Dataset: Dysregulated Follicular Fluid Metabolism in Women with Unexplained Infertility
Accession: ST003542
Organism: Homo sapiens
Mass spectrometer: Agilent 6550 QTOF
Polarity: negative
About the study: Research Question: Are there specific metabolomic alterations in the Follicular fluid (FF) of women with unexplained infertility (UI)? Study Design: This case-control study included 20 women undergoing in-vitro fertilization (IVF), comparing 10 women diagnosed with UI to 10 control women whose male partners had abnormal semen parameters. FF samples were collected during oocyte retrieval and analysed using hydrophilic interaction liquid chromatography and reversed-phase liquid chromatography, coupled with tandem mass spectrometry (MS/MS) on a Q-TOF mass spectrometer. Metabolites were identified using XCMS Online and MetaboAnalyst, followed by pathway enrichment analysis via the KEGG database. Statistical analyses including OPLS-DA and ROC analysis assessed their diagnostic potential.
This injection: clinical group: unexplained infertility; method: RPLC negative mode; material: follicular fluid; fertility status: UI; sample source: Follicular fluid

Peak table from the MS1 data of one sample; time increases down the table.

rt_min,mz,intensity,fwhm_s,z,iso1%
7.67,446.9887,1.6e3,52,-,-
7.67,328.9824,1.5e3,88,-,-
7.67,413.2642,1.3e3,47,-,-
7.67,250.1382,1.1e3,25,-,-
7.67,240.9849,1.1e3,15,-,-
7.67,243.1929,1.0e3,49,-,-
7.67,255.8176,9.6e2,44,-,-
7.67,248.9841,9.0e2,12,-,-
7.67,425.1108,7.7e2,25,-,-
7.67,132.9892,5.3e2,43,-,-
7.67,663.0176,5.1e2,12,-,-
7.74,444.2724,2.4e3,17,-,-
7.74,267.1385,1.6e3,13,-,-
7.74,295.1336,1.6e3,42,-,-
7.74,508.9899,1.5e3,39,-,-
7.74,315.2456,1.5e3,27,-,-
7.74,196.8078,1.4e3,87,-,-
7.74,426.9842,1.4e3,15,-,-
7.74,510.9980,1.3e3,83,-,-
7.74,254.9816,1.2e3,23,-,-
7.74,370.9812,1.0e3,31,-,-
7.74,586.2868,9.8e2,26,-,-
7.74,112.9831,9.3e2,81,-,-
7.74,226.9908,8.3e2,86,-,-
7.74,509.2585,5.4e2,18,-,-
7.78,418.9869,2.1e3,124,-,-
7.78,378.9817,1.8e3,62,-,-
7.78,518.9997,1.5e3,98,-,-
7.78,290.9846,1.2e3,24,-,-
7.78,306.9857,1.1e3,47,-,-
7.78,627.0012,1.1e3,24,-,-
7.78,338.9841,1.1e3,30,-,-
7.78,457.2541,9.6e2,45,-,-
7.78,302.9802,9.1e2,22,-,-
7.82,470.9881,1.9e3,108,-,-
7.82,445.2849,1.8e3,23,-,-
7.82,482.9897,1.7e3,92,-,-
7.82,150.8832,1.7e3,20,-,-
7.82,342.9852,1.5e3,107,-,-
7.82,639.0019,8.5e2,27,-,-
7.82,501.2287,7.6e2,24,-,-
7.86,404.9840,1.6e3,103,-,-
7.86,548.9992,1.6e3,67,-,-
7.86,198.9806,8.2e2,15,-,-
7.86,568.2735,6.9e2,25,-,-
7.86,511.3500,6.6e2,15,-,-
7.86,224.9890,6.3e2,19,-,-
7.86,691.0163,5.6e2,18,-,-
7.91,452.9941,1.7e3,86,-,-
7.91,444.9894,1.6e3,78,-,-
7.91,298.9887,1.3e3,32,-,-
7.91,204.9889,1.3e3,19,-,-
7.91,282.9753,1.2e3,23,-,-
7.91,621.0037,1.2e3,44,-,-
7.91,296.9866,1.0e3,27,-,-
7.91,511.2711,8.4e2,46,-,-
7.96,267.1408,2.4e3,35,-,-
7.96,414.9833,1.9e3,45,-,-
7.96,452.9879,1.8e3,27,-,-
7.96,398.9873,1.8e3,42,-,-
7.96,408.9869,1.8e3,105,-,-
7.96,598.9984,1.5e3,47,-,-
7.96,429.2570,1.5e3,52,-,-
7.96,323.1011,1.4e3,36,-,-
7.96,417.0686,1.3e3,58,-,-
7.96,220.9796,1.3e3,58,-,-
7.96,363.2467,1.2e3,27,-,-
7.96,300.9883,1.1e3,89,-,-
7.96,180.9850,1.1e3,21,-,-
7.96,388.9871,1.1e3,21,-,-
7.96,507.2078,8.6e2,17,-,-
7.96,244.9826,7.7e2,12,-,-
7.99,564.9990,1.9e3,76,-,-
7.99,577.0010,1.7e3,83,-,-
7.99,429.2955,1.7e3,25,-,-
7.99,384.9880,1.3e3,93,-,-
7.99,356.9866,1.3e3,61,-,-
7.99,334.9895,1.3e3,97,-,-
7.99,346.9868,1.2e3,72,-,-
7.99,292.9811,1.2e3,77,-,-
7.99,308.9876,1.1e3,39,-,-
7.99,276.9883,1.1e3,40,-,-
7.99,134.8656,1.0e3,22,-,-
7.99,178.9909,1.0e3,27,-,-
7.99,643.0087,9.9e2,47,-,-
7.99,250.9920,9.1e2,62,-,-
7.99,437.2862,8.4e2,22,-,-
7.99,187.8652,6.4e2,15,-,-
8.01,427.2447,2.4e3,16,-,-
8.01,447.2996,2.1e3,17,-,-
8.01,462.9900,1.9e3,104,-,-
8.01,402.9815,1.7e3,70,-,-
8.01,528.9942,1.7e3,160,-,-
8.01,494.9957,1.5e3,89,-,-
8.01,228.9875,1.3e3,48,-,-
8.01,339.2485,9.3e2,19,-,-
8.01,564.2188,9.3e2,7,-,-
8.01,182.9856,8.8e2,61,-,-
8.02,430.9831,2.2e3,93,-,-
8.02,571.0043,1.9e3,47,-,-
